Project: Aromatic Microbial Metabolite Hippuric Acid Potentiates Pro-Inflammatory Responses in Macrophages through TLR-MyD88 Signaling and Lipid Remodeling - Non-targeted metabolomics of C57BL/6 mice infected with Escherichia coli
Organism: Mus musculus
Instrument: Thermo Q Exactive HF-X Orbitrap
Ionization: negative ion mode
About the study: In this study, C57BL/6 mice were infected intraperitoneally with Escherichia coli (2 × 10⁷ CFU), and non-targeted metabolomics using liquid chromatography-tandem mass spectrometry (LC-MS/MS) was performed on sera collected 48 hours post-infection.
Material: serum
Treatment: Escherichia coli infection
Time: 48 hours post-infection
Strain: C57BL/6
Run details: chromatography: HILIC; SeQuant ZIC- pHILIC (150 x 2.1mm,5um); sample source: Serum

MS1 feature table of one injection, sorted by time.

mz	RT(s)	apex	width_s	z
330.902	600	3.4e5	5	-
377.120	600	2.9e5	7	-
312.994	600	2.1e5	6	-
174.947	601	3.3e6	5	-
84.009	601	3.1e6	33	-
314.880	601	1.6e6	5	-
274.872	601	8.9e5	5	-
234.914	601	8.7e5	6	-
421.066	601	8.0e5	9	1
96.960	601	6.3e5	5	-
333.059	601	5.6e5	7	-
291.012	601	5.6e5	5	-
296.870	601	3.6e5	3	-
242.991	601	3.3e5	5	-
314.890	601	2.9e5	5	-
284.947	601	2.8e5	3	-
314.958	601	2.5e5	5	-
93.035	602	4.0e6	5	-
140.012	602	2.7e6	7	-
101.061	602	2.0e6	32	-
236.903	602	1.7e6	6	-
394.847	602	6.2e5	5	-
237.989	602	4.1e5	9	-
279.072	602	3.6e5	9	-
356.862	602	3.3e5	5	-
352.890	602	3.3e5	7	-
334.880	603	4.0e6	12	1
219.176	603	3.6e6	37	-
121.029	603	1.7e6	37	-
205.035	603	5.0e5	10	-
194.901	603	3.5e5	6	-
474.813	603	2.9e5	6	-
432.857	603	2.5e5	26	-
314.906	604	1.1e6	34	-
412.882	604	8.7e5	21	-
197.895	604	7.4e5	37	1
194.938	604	2.5e5	8	-
370.911	605	2.4e5	32	-
390.901	606	2.5e6	10	-
158.925	606	1.1e6	11	-
115.004	606	8.8e5	5	-
316.869	606	8.5e5	11	-
398.886	606	5.9e5	9	-
294.928	606	3.1e5	8	-
412.870	606	3.0e5	17	-
80.963	606	2.8e5	8	-
510.859	606	2.7e5	19	-
586.855	606	2.2e5	10	-
84.009	607	3.2e6	12	-
610.801	607	1.2e6	11	1
239.997	607	9.6e5	12	2
488.878	607	7.2e5	10	-
157.014	607	3.2e5	9	-
298.859	607	3.1e5	8	-
652.757	607	3.1e5	14	-
554.780	607	2.9e5	14	-
394.856	607	2.9e5	37	-
89.024	609	1.6e6	24	-
578.978	609	1.1e6	12	1
133.010	609	4.3e5	5	-
96.977	609	3.4e5	9	-
194.951	609	2.9e5	11	-
93.035	610	3.9e6	8	-
138.020	610	3.6e6	9	-
87.045	610	1.4e6	7	1
199.969	610	1.3e6	14	-
96.968	610	8.6e5	12	-
484.993	610	2.6e5	12	-
230.991	611	2.1e6	6	-
71.014	611	4.4e5	6	-
203.067	611	2.6e5	9	-
423.979	611	2.1e5	12	-
481.001	612	3.6e6	12	1
240.994	612	4.1e5	12	-
523.058	612	3.8e5	15	-
72.993	612	2.6e5	7	-
304.061	612	2.4e5	6	-
368.059	612	2.4e5	12	-
91.022	613	3.5e6	7	-
275.022	613	1.6e6	7	-
238.977	613	8.3e5	8	-
274.025	613	3.1e5	8	-
89.024	614	2.2e6	8	1
357.000	614	8.3e5	18	-
308.058	614	4.4e5	49	-
76.970	615	5.3e5	11	-
436.828	615	4.4e5	23	-
482.102	615	3.4e5	9	-
96.977	617	4.9e5	8	-
328.974	617	4.9e5	11	-
198.918	617	3.4e5	40	-
91.022	618	3.5e6	10	-
138.020	618	3.4e6	26	-
84.009	618	2.9e6	5	-
133.018	618	6.8e5	14	-
349.022	618	4.3e5	8	-
534.805	618	2.7e5	24	-
101.061	619	2.0e6	14	-
274.141	619	7.4e5	9	1
151.040	619	4.4e5	17	1
